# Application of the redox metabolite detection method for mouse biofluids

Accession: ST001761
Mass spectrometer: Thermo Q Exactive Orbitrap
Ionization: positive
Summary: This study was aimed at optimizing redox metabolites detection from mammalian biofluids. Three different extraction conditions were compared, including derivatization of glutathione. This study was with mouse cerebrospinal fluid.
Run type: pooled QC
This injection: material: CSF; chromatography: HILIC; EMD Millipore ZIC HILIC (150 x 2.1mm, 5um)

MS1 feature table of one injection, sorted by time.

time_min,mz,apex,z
7.89,118.068,2.7e4,-
7.89,128.071,2.3e4,-
7.89,410.991,1.8e4,-
7.91,261.108,9.5e4,-
7.91,339.264,7.1e4,-
7.91,318.079,7.0e4,-
7.91,173.092,6.4e4,-
7.91,312.976,4.4e4,-
7.91,169.133,3.2e4,-
7.91,404.235,2.9e4,-
7.91,124.897,2.8e4,-
7.91,88.112,2.5e4,-
7.91,157.170,2.5e4,-
7.91,621.439,2.5e4,-
7.91,580.322,2.4e4,-
7.91,493.407,2.3e4,-
7.91,408.179,2.1e4,-
7.91,167.154,2.1e4,-
7.91,329.159,1.9e4,-
7.91,168.138,1.8e4,-
7.91,408.368,1.7e4,-
7.91,72.081,1.7e4,-
7.94,137.035,5.0e4,-
7.94,156.984,3.9e4,-
7.94,155.118,2.9e4,-
7.94,128.034,2.5e4,-
7.94,902.814,2.4e4,-
7.94,307.095,2.4e4,-
7.94,230.066,2.0e4,-
7.94,156.102,1.8e4,-
7.96,167.045,6.8e4,-
7.96,361.005,3.6e4,-
7.96,200.008,2.4e4,-
7.96,248.076,2.4e4,-
7.96,159.065,2.3e4,-
7.96,170.117,2.2e4,-
7.99,367.022,9.1e4,-
7.99,146.118,4.5e4,-
7.99,444.056,4.0e4,-
7.99,553.035,2.9e4,-
7.99,499.056,2.7e4,-
7.99,257.044,2.5e4,-
7.99,279.180,2.0e4,-
7.99,187.133,2.0e4,-
7.99,296.097,1.9e4,-
7.99,832.239,1.8e4,-
7.99,234.982,1.7e4,-
8.01,162.998,3.8e4,-
8.01,182.033,3.4e4,-
8.01,115.957,2.5e4,-
8.01,326.088,2.1e4,-
8.04,232.081,3.7e4,-
8.04,196.982,2.3e4,-
8.04,283.049,2.1e4,-
8.04,503.049,2.0e4,-
8.04,191.128,1.8e4,-
8.04,324.034,1.7e4,-
8.06,319.005,8.7e4,-
8.06,174.063,7.6e4,-
8.06,155.045,6.8e4,-
8.06,284.981,6.4e4,-
8.06,717.059,6.0e4,-
8.06,709.071,5.2e4,-
8.06,317.032,5.1e4,-
8.06,333.010,4.9e4,-
8.06,198.112,3.5e4,-
8.06,200.103,3.4e4,-
8.06,287.043,2.8e4,-
8.06,218.113,2.5e4,-
8.06,210.023,2.5e4,-
8.06,132.102,2.3e4,-
8.06,448.050,2.2e4,-
8.06,214.071,2.1e4,-
8.09,303.049,9.0e4,-
8.09,279.118,7.8e4,-
8.09,326.125,5.8e4,-
8.09,188.035,5.5e4,-
8.09,285.046,4.2e4,-
8.09,336.052,3.6e4,-
8.09,197.089,3.5e4,-
8.09,179.040,3.5e4,-
8.09,342.043,2.9e4,-
8.09,195.038,2.6e4,-
8.09,501.053,2.3e4,-
8.09,188.129,2.2e4,-
8.09,283.985,2.0e4,-
8.09,193.159,1.8e4,-
8.11,338.049,7.9e4,-
8.11,171.064,7.3e4,-
8.11,325.031,6.9e4,-
8.11,149.027,6.7e4,-
8.11,339.027,6.3e4,-
8.11,340.047,6.1e4,-
8.11,255.118,5.6e4,-
8.11,295.050,5.5e4,-
8.11,258.044,5.2e4,-
8.11,198.010,4.7e4,-
8.11,177.043,3.9e4,-
8.11,297.097,3.4e4,-
8.11,80.948,3.0e4,-
8.11,302.052,2.7e4,-
8.11,262.003,2.7e4,-
8.11,497.060,2.4e4,-
8.11,297.039,2.4e4,-
8.11,719.056,2.3e4,-
8.11,87.044,2.2e4,-
8.11,592.936,2.1e4,-
8.11,112.076,2.1e4,-
8.11,91.054,2.1e4,-
8.11,366.976,2.0e4,-
8.11,314.146,1.9e4,-
8.11,200.040,1.9e4,-
8.11,193.002,1.8e4,-
8.14,446.053,4.7e4,-
8.14,311.028,4.5e4,-
8.14,352.055,3.4e4,-
8.14,247.057,3.2e4,-
8.14,185.165,1.8e4,-
8.16,203.139,7.6e4,-
8.16,216.018,4.8e4,-
8.16,259.092,4.2e4,-
8.16,186.160,4.1e4,-
8.16,217.082,3.7e4,-
8.16,154.134,2.8e4,-
8.16,172.061,2.6e4,-
8.16,239.102,2.4e4,-
8.16,656.581,2.3e4,-
8.16,308.279,2.3e4,-
8.16,203.102,2.1e4,-
8.16,222.097,1.8e4,-
8.16,99.055,1.8e4,-
8.16,227.200,1.6e4,-
8.19,570.954,7.8e4,-
8.19,257.076,4.5e4,-
8.19,240.142,3.4e4,-
8.19,168.077,3.1e4,-
8.19,594.030,2.9e4,-
8.19,472.339,2.9e4,-
8.19,355.284,2.6e4,-
8.19,131.118,2.2e4,-
8.19,251.070,2.1e4,-
8.19,235.092,2.0e4,-
8.19,174.112,1.9e4,-
8.19,220.133,1.8e4,-
8.21,183.162,4.3e4,-
8.21,570.457,3.5e4,-
8.21,203.015,3.2e4,-
8.21,628.549,2.5e4,-
8.21,132.066,2.5e4,-
8.21,293.097,2.4e4,-
8.21,154.086,2.3e4,-
8.21,686.199,2.1e4,-
8.21,149.071,1.9e4,-
8.24,319.077,3.2e4,-
8.24,394.033,3.2e4,-
8.24,239.128,2.7e4,-
8.24,177.088,2.5e4,-
8.24,183.138,1.9e4,-
8.24,200.201,1.9e4,-
8.26,189.985,9.2e4,-
8.26,449.038,3.0e4,-
8.26,238.967,2.4e4,-
8.26,306.300,1.9e4,-
8.26,205.137,1.6e4,-
8.29,250.092,5.7e4,-
8.29,190.993,2.5e4,-
8.29,614.482,2.4e4,-
8.29,169.170,2.2e4,-
8.29,493.408,2.0e4,-
8.31,276.144,7.3e4,-
8.31,250.051,5.9e4,-
8.31,450.023,4.5e4,-
8.31,158.117,2.7e4,-
8.31,170.117,2.0e4,-
8.31,255.107,1.6e4,-
8.31,214.253,1.6e4,-
8.31,166.086,1.6e4,-
8.34,164.067,8.1e4,-
8.34,182.024,2.3e4,-
8.34,550.217,2.0e4,-
8.34,129.091,1.6e4,-
8.34,221.138,1.5e4,-
8.36,180.159,2.8e4,-
8.36,309.041,2.8e4,-
8.36,338.341,2.3e4,-
8.36,213.185,2.2e4,-
8.36,124.041,2.1e4,-
8.36,533.387,1.8e4,-
8.36,79.021,1.8e4,-
8.36,155.154,1.8e4,-
8.36,116.016,1.8e4,-
8.36,144.175,1.6e4,-
8.36,665.465,1.6e4,-
8.39,220.019,2.6e4,-
8.39,364.136,2.1e4,-
8.39,752.513,2.0e4,-
8.39,163.112,1.6e4,-
8.41,262.128,3.8e4,-
8.41,400.305,2.5e4,-
8.41,431.384,2.4e4,-
8.44,255.008,8.2e4,-
8.44,233.063,4.3e4,-
8.44,251.988,3.1e4,-
8.44,252.009,2.9e4,-
8.44,180.044,2.6e4,-
8.44,150.128,1.8e4,-
8.46,314.084,3.5e4,-
8.46,451.007,3.0e4,-
8.46,229.043,2.8e4,-
8.46,291.252,2.5e4,-
8.46,406.131,2.4e4,-
8.46,229.199,1.9e4,-
8.46,256.175,1.5e4,-
8.49,128.953,6.8e4,-
8.49,122.096,2.8e4,-
8.49,241.129,2.3e4,-
8.49,488.300,2.3e4,-
8.49,191.128,2.2e4,-
8.49,404.235,2.1e4,-
8.51,141.051,5.5e4,-
8.51,98.984,3.7e4,-
8.51,759.220,2.9e4,-
8.51,175.132,1.9e4,-
8.51,141.066,1.7e4,-
8.54,248.112,6.6e4,-
8.54,231.058,3.8e4,-
8.54,174.087,2.9e4,-
8.54,358.980,2.5e4,-
8.54,476.321,2.2e4,-
8.54,126.091,2.1e4,-
8.54,148.097,2.0e4,-
8.54,156.102,2.0e4,-
8.54,372.065,1.8e4,-
8.54,131.118,1.7e4,-
8.54,243.965,1.7e4,-
8.57,230.006,7.1e4,-
8.57,261.120,6.6e4,-
8.57,557.246,3.2e4,-
8.57,435.300,3.1e4,-
8.57,237.169,2.6e4,-
8.57,277.179,2.5e4,-
8.57,614.482,2.5e4,-
8.57,203.223,2.4e4,-
8.57,400.253,2.4e4,-
8.57,193.159,2.2e4,-
8.57,247.140,2.1e4,-
8.57,457.157,2.1e4,-
8.57,539.163,2.0e4,-
8.57,128.071,1.9e4,-
8.57,177.112,1.9e4,-
8.57,143.081,1.6e4,-
8.59,247.030,3.3e4,-
8.59,164.136,2.4e4,-
8.59,234.982,2.4e4,-
8.59,167.045,2.2e4,-
8.59,221.074,1.8e4,-
8.62,549.412,2.8e4,-
8.62,122.060,2.8e4,-
8.62,170.117,2.3e4,-
8.62,188.129,2.1e4,-
8.64,185.056,8.2e4,-
8.64,215.035,7.4e4,-
8.64,354.077,7.2e4,-
8.64,181.028,4.0e4,-
8.64,348.069,3.3e4,-
8.64,294.956,3.0e4,-
8.64,82.014,2.8e4,-
8.64,279.047,2.7e4,-
8.64,137.096,2.0e4,-
8.64,223.081,1.7e4,-
8.67,521.381,5.8e4,-
8.67,191.102,5.8e4,-
8.67,385.003,5.3e4,-
8.67,280.162,3.2e4,-
8.67,124.024,2.2e4,-
8.67,136.076,2.0e4,-
8.67,405.299,2.0e4,-
8.69,248.016,6.0e4,-
8.69,383.115,6.0e4,-
8.69,165.051,5.7e4,-
8.69,493.349,5.1e4,-
8.69,180.978,3.9e4,-
8.69,160.120,3.3e4,-
8.69,441.409,2.8e4,-
8.69,512.415,2.8e4,-
8.69,193.008,2.6e4,-
8.69,238.180,2.4e4,-
8.69,202.068,2.3e4,-
8.69,125.038,2.0e4,-
8.69,169.040,1.7e4,-
8.72,211.019,9.2e4,-
8.72,367.037,4.4e4,-
8.72,495.075,3.9e4,-
8.72,255.058,3.8e4,-
8.72,652.249,3.6e4,-
8.72,110.290,3.4e4,-
8.72,203.183,3.0e4,-
8.72,251.070,2.6e4,-
8.72,176.080,2.5e4,-
8.72,429.963,2.5e4,-
8.72,385.064,2.2e4,-
8.72,124.073,2.0e4,-
8.72,72.081,1.8e4,-
8.74,178.058,8.8e4,-
8.74,345.056,8.1e4,-
8.74,312.120,7.0e4,-
8.74,78.067,5.9e4,-
8.74,164.029,3.2e4,-
8.74,440.916,2.7e4,-
8.74,247.226,2.2e4,-
8.74,254.994,2.1e4,-
8.74,99.055,2.0e4,-
8.77,107.065,6.4e4,-
8.77,351.158,5.2e4,-
8.77,140.002,4.6e4,-
8.77,322.999,4.2e4,-
8.77,441.212,3.1e4,-
8.77,389.020,2.6e4,-
8.77,350.038,2.3e4,-
8.79,306.029,8.9e4,-
8.79,476.394,5.3e4,-
8.79,435.011,5.2e4,-
8.79,127.112,3.0e4,-
8.79,403.014,2.6e4,-
8.79,407.075,2.5e4,-
8.79,181.122,2.5e4,-
8.79,301.074,2.4e4,-
8.79,326.146,2.2e4,-
8.82,106.086,6.6e4,-
8.82,213.048,6.6e4,-
8.82,390.105,6.2e4,-
8.82,167.092,5.0e4,-
8.82,117.076,4.7e4,-
8.82,355.068,4.0e4,-
8.82,143.040,3.0e4,-
8.82,118.068,3.0e4,-
8.82,118.050,2.9e4,-
8.82,150.128,2.4e4,-
8.82,432.237,2.4e4,-
8.82,240.096,2.4e4,-
8.82,166.046,2.2e4,-
8.82,155.118,2.0e4,-
8.82,183.138,2.0e4,-
8.84,395.049,9.6e4,-
8.84,157.074,8.2e4,-
8.84,419.016,8.1e4,-
8.84,236.977,5.7e4,-
8.84,386.146,4.3e4,-
8.84,235.080,3.4e4,-
8.84,445.119,3.0e4,-
8.84,297.069,2.4e4,-
8.84,191.111,2.2e4,-
8.84,358.071,2.1e4,-
8.87,414.005,9.7e4,-
8.87,379.071,8.6e4,-
8.87,418.009,8.5e4,-
8.87,134.081,6.6e4,-
8.87,235.969,6.6e4,-
8.87,412.999,6.5e4,-
8.87,335.094,5.5e4,-
8.87,555.103,3.9e4,-
8.87,380.972,3.6e4,-
8.87,180.110,3.0e4,-
8.87,318.079,2.6e4,-
8.89,403.044,9.0e4,-
8.89,397.021,6.9e4,-
8.89,405.020,4.6e4,-
8.89,223.092,3.6e4,-
8.89,588.024,2.5e4,-
8.89,116.107,2.3e4,-
8.92,301.998,6.1e4,-
8.92,278.086,4.5e4,-
8.92,281.013,4.3e4,-
8.92,219.026,3.2e4,-
8.94,263.002,8.4e4,-
8.94,430.108,7.4e4,-
8.94,399.032,5.3e4,-
8.94,377.068,3.8e4,-
8.94,259.128,3.7e4,-
8.94,390.010,3.5e4,-
8.94,265.085,3.2e4,-
8.94,177.050,3.1e4,-
8.94,317.149,3.0e4,-
8.94,101.107,2.8e4,-
8.94,225.196,2.4e4,-
8.94,309.129,2.2e4,-
8.94,169.086,2.2e4,-
8.97,465.047,6.1e4,-
8.97,222.097,4.4e4,-
8.97,291.068,4.0e4,-
8.97,217.107,3.0e4,-
8.97,155.045,2.6e4,-
8.99,460.019,7.8e4,-
8.99,381.118,7.1e4,-
8.99,193.053,6.8e4,-
8.99,415.060,6.4e4,-
8.99,747.119,5.4e4,-
8.99,132.117,4.9e4,-
8.99,230.095,4.3e4,-
8.99,189.050,3.7e4,-
